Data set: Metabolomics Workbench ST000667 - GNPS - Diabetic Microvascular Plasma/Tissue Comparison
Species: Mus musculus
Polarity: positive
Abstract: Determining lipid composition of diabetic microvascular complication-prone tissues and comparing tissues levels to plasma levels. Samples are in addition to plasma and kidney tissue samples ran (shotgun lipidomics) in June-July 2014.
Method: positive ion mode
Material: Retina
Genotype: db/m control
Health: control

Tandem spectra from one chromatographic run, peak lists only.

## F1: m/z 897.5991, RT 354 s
  703.570 <100>
  897.598 <34>
  184.073 <19>
  698.517 <10>
  839.532 <10>

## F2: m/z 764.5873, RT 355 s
  706.535 <100>
  184.074 <18>
  764.585 <16>
  623.492 <5>

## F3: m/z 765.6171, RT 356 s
  707.538 <100>
  184.074 <15>
  706.533 <11>

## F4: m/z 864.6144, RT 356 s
  806.565 <100>
  651.533 <70>
  846.617 <19>
  804.506 <18>
  184.074 <16>
  847.558 <8>
  522.504 <6>
  521.506 <5>
  520.521 <5>
  804.468 <5>
  856.022 <5>
  846.589 <5>
  679.552 <4>

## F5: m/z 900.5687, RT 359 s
  706.534 <100>
  900.563 <25>
  869.356 <16>
  184.074 <13>
  869.381 <10>
  673.240 <10>
  633.209 <9>
  751.296 <8>
  791.310 <6>
  395.235 <4>
  515.135 <4>

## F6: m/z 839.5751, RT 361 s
  654.541 <100>
  698.518 <94>
  652.532 <32>
  653.538 <29>
  697.515 <6>

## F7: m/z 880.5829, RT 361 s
  880.579 <100>
  184.072 <14>
  695.498 <14>
  603.533 <10>
  863.552 <2>
  822.591 <2>
  793.470 <1>
  877.726 <1>

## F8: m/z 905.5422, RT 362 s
  628.534 <100>
  627.532 <24>
  888.563 <16>
  341.305 <5>

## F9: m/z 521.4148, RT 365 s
  465.352 <100>
  433.330 <56>
  181.051 <43>
  163.038 <17>
  521.411 <10>
  153.059 <7>
  199.066 <7>
  415.325 <6>
  121.026 <5>

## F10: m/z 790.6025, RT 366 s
  732.549 <100>
  790.602 <19>
  184.074 <14>
  369.352 <6>
  649.514 <4>

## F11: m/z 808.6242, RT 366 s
  184.074 <100>
  185.077 <46>
  186.079 <17>
  805.975 <9>
  125.001 <5>

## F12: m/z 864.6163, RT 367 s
  806.562 <100>
  864.614 <11>
  184.074 <10>

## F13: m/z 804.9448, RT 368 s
  621.484 <100>
  745.474 <93>
  184.073 <42>
  783.564 <21>
  758.558 <16>
  784.567 <12>
  754.529 <12>
  599.495 <12>
  785.581 <10>
  146.983 <9>
  782.566 <9>
  733.564 <6>
  732.572 <6>
  780.554 <5>
  789.435 <5>
  185.078 <4>

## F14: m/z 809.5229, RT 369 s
  184.074 <100>
  185.077 <35>
  186.078 <23>

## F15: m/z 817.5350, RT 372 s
  759.568 <100>
  628.533 <37>
  184.074 <23>
  758.567 <14>
  783.569 <14>
  784.570 <8>
  782.566 <7>
  627.527 <5>

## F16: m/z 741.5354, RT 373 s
  547.515 <100>
  600.501 <11>

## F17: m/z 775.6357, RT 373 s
  717.584 <100>
  184.074 <26>
  775.638 <14>

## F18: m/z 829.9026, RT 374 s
  809.577 <100>
  646.486 <84>
  808.576 <69>
  812.535 <43>
  184.074 <43>
  770.461 <38>
  627.529 <37>
  804.570 <30>
  807.571 <23>
  646.521 <20>
  770.488 <17>
  804.522 <15>
  341.302 <15>
  624.517 <13>
  547.518 <10>
  671.508 <9>
  621.471 <9>
  146.979 <9>
  812.602 <8>
  673.506 <7>
  630.541 <7>
  369.234 <5>
  808.543 <5>
  795.469 <5>

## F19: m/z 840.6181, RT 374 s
  782.563 <100>
  840.614 <14>
  184.074 <12>

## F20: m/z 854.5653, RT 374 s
  854.559 <100>
  795.488 <15>
  671.497 <12>
  649.516 <2>
  819.206 <1>
  782.563 <1>
  373.094 <1>
  357.069 <1>
  355.067 <1>
  431.083 <1>
  356.071 <1>
  371.114 <1>
  374.098 <1>

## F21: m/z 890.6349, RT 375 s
  832.579 <100>
  890.634 <16>
  184.073 <10>

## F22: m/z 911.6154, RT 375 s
  717.585 <100>
  911.612 <51>
  726.551 <41>
  184.074 <18>

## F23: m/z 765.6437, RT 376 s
  624.502 <100>
  623.500 <29>
  626.140 <6>

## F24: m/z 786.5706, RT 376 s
  645.482 <100>
  743.455 <76>
  786.576 <66>
  623.503 <15>
  184.073 <14>
  164.008 <8>
  663.493 <5>
  185.076 <4>

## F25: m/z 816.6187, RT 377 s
  758.564 <100>
  816.615 <17>
  184.073 <13>

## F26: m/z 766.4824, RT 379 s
  625.507 <100>
  624.504 <26>
  623.501 <12>

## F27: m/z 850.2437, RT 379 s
  850.247 <100>
  355.067 <56>
  371.100 <35>
  665.545 <32>
  625.508 <27>
  815.215 <26>
  429.091 <25>
  445.119 <23>
  341.021 <13>
  281.052 <10>
  624.492 <10>
  791.555 <9>
  651.526 <8>
  415.039 <7>
  297.082 <6>
  266.998 <6>
  223.059 <4>
  623.506 <4>
  791.517 <3>
  503.124 <3>
  519.153 <3>
  650.516 <2>

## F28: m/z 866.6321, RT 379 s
  808.580 <100>
  866.633 <15>
  184.074 <10>

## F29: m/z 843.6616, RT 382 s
  785.584 <100>
  184.073 <11>
  702.541 <9>
  784.580 <8>

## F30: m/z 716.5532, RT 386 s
  716.547 <100>
  575.500 <72>
  184.073 <24>

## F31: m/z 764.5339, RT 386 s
  579.531 <100>
  764.532 <48>
  623.499 <30>

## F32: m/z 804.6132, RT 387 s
  746.564 <100>
  804.605 <28>
  184.073 <16>
  579.531 <10>

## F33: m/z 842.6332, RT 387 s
  784.579 <100>
  842.631 <16>
  184.074 <11>

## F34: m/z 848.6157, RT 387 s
  790.569 <100>
  649.517 <26>
  184.074 <19>
  784.569 <6>

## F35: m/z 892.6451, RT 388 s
  834.596 <100>
  892.646 <16>
  184.073 <10>

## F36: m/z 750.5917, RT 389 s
  750.583 <100>
  609.519 <47>
  184.073 <17>
  360.262 <5>
  361.270 <5>
  733.581 <5>
  581.526 <4>
  715.505 <4>
  748.159 <3>
  327.290 <3>
  391.276 <3>
  359.254 <3>
  608.508 <2>
  359.274 <2>
  390.262 <2>
  715.542 <2>

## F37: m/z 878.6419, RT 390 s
  820.578 <100>
  184.073 <34>
  725.545 <29>
  818.558 <12>
  725.567 <11>
  878.636 <10>
  791.470 <8>
  734.565 <7>
  791.499 <6>

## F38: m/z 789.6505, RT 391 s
  731.600 <100>
  184.074 <21>
  604.537 <9>
  789.645 <9>
  730.483 <5>

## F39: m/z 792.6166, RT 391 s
  734.566 <100>
  184.074 <18>
  651.529 <8>

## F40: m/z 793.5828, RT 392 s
  735.570 <100>
  184.074 <17>
  734.566 <13>
  652.532 <7>

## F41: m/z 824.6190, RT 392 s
  766.569 <100>
  184.073 <19>
  625.515 <8>
  639.557 <6>
  651.527 <6>

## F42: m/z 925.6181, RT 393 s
  731.604 <100>
  184.074 <19>

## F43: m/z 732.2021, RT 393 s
  184.074 <100>

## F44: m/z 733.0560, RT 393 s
  184.074 <100>
  185.076 <17>

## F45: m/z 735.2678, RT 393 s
  184.073 <100>
  185.076 <9>
  125.001 <8>
  86.098 <4>

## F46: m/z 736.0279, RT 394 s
  184.073 <100>
  185.076 <37>
  125.001 <10>
  733.211 <8>
  86.098 <4>

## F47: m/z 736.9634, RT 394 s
  184.073 <100>
  185.076 <52>
  186.078 <26>
  125.000 <7>
  734.206 <7>

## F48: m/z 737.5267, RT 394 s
  184.073 <100>
  185.076 <40>
  186.078 <28>

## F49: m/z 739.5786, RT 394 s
  739.577 <100>
  186.076 <13>
  184.072 <11>
  185.077 <10>
  187.080 <2>
  624.484 <1>
  188.074 <1>
  737.579 <1>
  598.532 <1>
  545.502 <1>
  189.096 <1>

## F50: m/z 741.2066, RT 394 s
  599.511 <100>
  551.501 <52>
  185.082 <17>
  478.325 <7>

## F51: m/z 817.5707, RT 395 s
  676.535 <100>
  757.554 <19>
  675.532 <9>
